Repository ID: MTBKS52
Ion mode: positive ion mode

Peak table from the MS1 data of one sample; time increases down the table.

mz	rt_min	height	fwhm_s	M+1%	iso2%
130.013	11.76	1.9e1	9	-	-
158.008	11.77	2.3e1	7	-	-
130.972	11.77	2.0e1	12	-	-
280.229	11.77	2.0e1	4	-	-
111.969	11.78	7.1e0	6	-	-
579.266	11.80	2.6e1	3	-	-
113.973	11.81	3.5e1	4	-	-
523.249	11.81	2.0e1	4	-	-
137.978	11.81	1.1e1	2	-	-
522.257	11.83	3.0e1	5	-	-
143.964	11.83	2.9e1	18	-	-
100.018	11.83	1.0e1	8	-	-
454.262	11.83	7.3e0	5	-	-
130.969	11.84	1.6e1	4	-	-
128.959	11.85	2.4e1	5	-	-
186.968	11.86	2.6e1	5	-	-
101.513	11.86	6.2e0	3	-	-
522.245	11.86	3.2e1	6	-	-
101.077	11.90	1.5e1	11	-	-
507.242	11.90	1.0e1	4	-	-
113.973	11.91	3.5e1	5	-	-
125.968	11.91	9.1e0	5	-	-
158.966	11.92	5.2e1	5	-	-
130.014	11.92	1.1e1	6	-	-
149.950	11.92	7.1e0	5	-	-
115.968	11.92	2.3e1	4	-	-
158.008	11.92	2.2e1	4	-	-
128.960	11.92	2.0e1	3	-	-
117.965	11.92	1.5e1	6	-	-
165.988	11.92	1.4e1	8	-	-
243.879	11.92	8.1e0	9	-	-
142.991	11.93	1.1e1	6	-	-
100.514	11.94	3.8e1	53	-	-
101.514	11.95	8.1e0	5	-	-
101.018	11.95	7.2e0	3	-	-
184.984	11.96	2.8e1	9	-	-
336.259	11.96	1.5e1	6	-	-
112.524	11.97	2.1e1	11	-	-
113.020	11.97	2.7e1	16	-	-
445.289	11.98	1.2e1	5	-	-
335.254	11.99	5.0e1	12	-	-
484.358	11.99	1.3e1	5	-	-
130.972	12.02	1.5e1	8	-	-
165.987	12.02	1.1e1	4	-	-
100.019	12.02	1.4e1	5	-	-
156.989	12.02	1.0e1	4	-	-
415.206	12.02	8.1e0	4	-	-
128.961	12.03	2.1e1	7	-	-
113.970	12.04	3.2e1	23	-	-
144.982	12.04	8.8e0	4	-	-
401.272	12.05	2.5e1	8	-	-
115.968	12.06	3.0e1	8	-	-
130.013	12.06	1.5e1	8	-	-
117.959	12.06	9.2e0	3	-	-
115.972	12.07	2.5e1	9	-	-
154.989	12.07	1.6e1	6	-	-
100.017	12.07	1.3e1	8	-	-
158.965	12.08	5.1e1	7	-	-
100.516	12.08	3.5e1	2	-	-
141.963	12.08	3.4e1	7	-	-
241.882	12.08	1.5e1	6	-	-
144.987	12.08	7.1e0	2	-	-
522.252	12.08	7.1e0	3	-	-
498.309	12.09	1.8e1	4	-	-
112.521	12.09	1.4e1	9	-	-
357.244	12.11	2.5e1	5	-	-
101.514	12.12	1.1e1	4	-	-
335.260	12.13	3.1e1	4	-	-
145.964	12.13	1.6e1	4	-	-
125.970	12.13	1.2e1	2	-	-
102.019	12.13	9.1e0	8	-	-
128.952	12.13	2.2e1	4	-	-
156.997	12.13	1.2e1	3	-	-
455.266	12.15	1.9e1	5	-	-
117.967	12.16	1.5e1	6	-	-
101.078	12.16	1.3e1	4	-	-
433.215	12.16	8.1e0	4	-	-
112.524	12.17	2.2e1	5	-	-
128.955	12.17	1.9e1	14	-	-
113.019	12.19	2.1e1	3	-	-
169.981	12.19	8.9e0	10	-	-
140.960	12.19	6.9e0	3	-	-
111.525	12.20	3.8e1	18	-	-
158.006	12.20	2.1e1	7	-	-
130.969	12.20	1.6e1	6	-	-
145.955	12.20	1.6e1	5	-	-
223.986	12.20	1.2e1	9	-	-
262.141	12.21	1.1e1	3	-	-
184.985	12.22	3.9e1	8	-	-
480.277	12.22	1.1e1	3	-	-
130.975	12.24	1.3e1	7	-	-
243.877	12.24	1.2e1	6	-	-
165.987	12.24	1.5e1	5	-	-
124.970	12.26	6.8e0	2	-	-
144.984	12.27	7.1e0	7	-	-
143.966	12.29	3.3e1	9	-	-
101.514	12.29	7.1e0	4	-	-
141.000	12.30	2.5e1	6	-	-
101.078	12.30	1.7e1	2	-	-
110.024	12.30	3.1e1	95	-	-
138.984	12.33	1.2e1	6	-	-
115.971	12.34	2.9e1	16	-	-
130.015	12.34	1.6e1	4	-	-
140.958	12.35	9.1e0	4	-	-
100.019	12.35	1.1e1	14	-	-
117.967	12.35	9.1e0	3	-	-
158.964	12.36	4.1e1	5	-	-
139.991	12.37	5.5e1	42	-	-
144.987	12.37	1.1e1	3	-	-
143.963	12.40	3.0e1	4	-	-
158.001	12.40	2.4e1	3	-	-
100.016	12.40	1.4e1	11	-	-
101.077	12.41	1.1e1	9	-	-
336.248	12.42	6.3e0	5	-	-
182.970	12.45	3.4e1	3	-	-
117.965	12.46	1.0e1	5	-	-
113.972	12.46	3.3e1	7	-	-
101.514	12.46	7.1e0	3	-	-
139.995	12.47	4.5e1	8	-	-
141.993	12.47	1.7e1	6	-	-
128.956	12.48	1.5e1	6	-	-
137.967	12.49	1.3e1	4	-	-
313.901	12.49	1.1e1	6	-	-
113.020	12.50	2.3e1	6	-	-
101.078	12.52	1.4e1	4	-	-
101.012	12.52	7.3e0	2	-	-
140.957	12.53	1.0e1	8	-	-
158.965	12.54	3.8e1	9	-	-
158.006	12.54	2.9e1	11	-	-
140.998	12.54	2.8e1	11	-	-
301.132	12.54	2.5e1	10	-	-
205.084	12.54	1.0e1	7	-	-
223.986	12.55	1.1e1	4	-	-
113.968	12.56	3.3e1	3	-	-
144.984	12.56	1.2e1	4	-	-
141.961	12.57	3.5e1	6	-	-
243.886	12.57	2.3e1	5	-	-
159.962	12.57	7.1e0	3	-	-
114.017	12.57	6.4e0	5	-	-
184.986	12.58	4.0e1	2	-	-
523.326	12.58	3.2e1	8	-	-
243.879	12.60	2.2e1	9	-	-
145.963	12.61	1.4e1	6	-	-
137.972	12.62	1.1e1	3	-	-
102.036	12.62	6.3e0	5	-	-
149.026	12.63	2.9e1	12	-	-
138.981	12.63	8.1e0	2	-	-
101.515	12.63	9.2e0	6	-	-
115.971	12.64	2.1e1	4	-	-
111.525	12.65	4.4e1	26	-	-
114.021	12.65	8.1e0	6	-	-
158.963	12.67	4.1e1	9	-	-
159.967	12.67	9.1e0	5	-	-
158.003	12.68	1.5e1	3	-	-
178.992	12.68	9.1e0	4	-	-
139.991	12.69	5.2e1	9	-	-
337.266	12.71	8.1e0	4	-	-
141.962	12.74	3.7e1	4	-	-
178.998	12.74	6.8e0	4	-	-
101.077	12.76	1.4e1	13	-	-
100.018	12.76	1.1e1	5	-	-
158.967	12.77	3.9e1	16	-	-
142.992	12.77	1.7e1	2	-	-
128.957	12.79	1.5e1	10	-	-
114.016	12.79	7.1e0	10	-	-
195.992	12.80	8.1e0	3	-	-
115.974	12.82	2.5e1	4	-	-
101.015	12.82	6.7e0	9	-	-
139.993	12.83	5.6e1	11	-	-
113.020	12.83	2.5e1	14	-	-
284.907	12.84	7.3e0	6	-	-
117.966	12.85	1.1e1	7	-	-
241.883	12.85	1.8e1	6	-	-
130.012	12.86	1.0e1	3	-	-
182.967	12.87	3.3e1	5	-	-
101.517	12.87	8.1e0	5	-	-
138.974	12.87	7.1e0	8	-	-
141.961	12.89	3.3e1	7	-	-
145.954	12.89	2.3e1	4	-	-
137.971	12.89	2.2e1	3	-	-
144.987	12.89	7.1e0	4	-	-
115.970	12.90	2.7e1	21	-	-
531.233	12.93	1.8e1	4	-	-
111.523	12.94	3.0e1	3	-	-
158.005	12.94	2.2e1	12	-	-
141.987	12.95	2.0e1	5	-	-
100.016	12.95	1.1e1	7	-	-
141.000	12.96	3.6e1	13	-	-
113.021	12.96	2.8e1	10	-	-
101.014	12.96	7.1e0	8	-	-
130.010	12.97	7.1e0	5	-	-
144.993	12.98	8.1e0	4	-	-
130.975	12.98	8.1e0	5	-	-
158.961	13.00	2.5e1	8	-	-
184.985	13.01	5.8e1	25	-	-
509.256	13.01	2.5e1	6	-	-
340.348	13.01	1.6e1	2	-	-
243.879	13.01	2.0e1	5	-	-
165.986	13.01	1.8e1	10	-	-
178.992	13.03	8.6e0	4	-	-
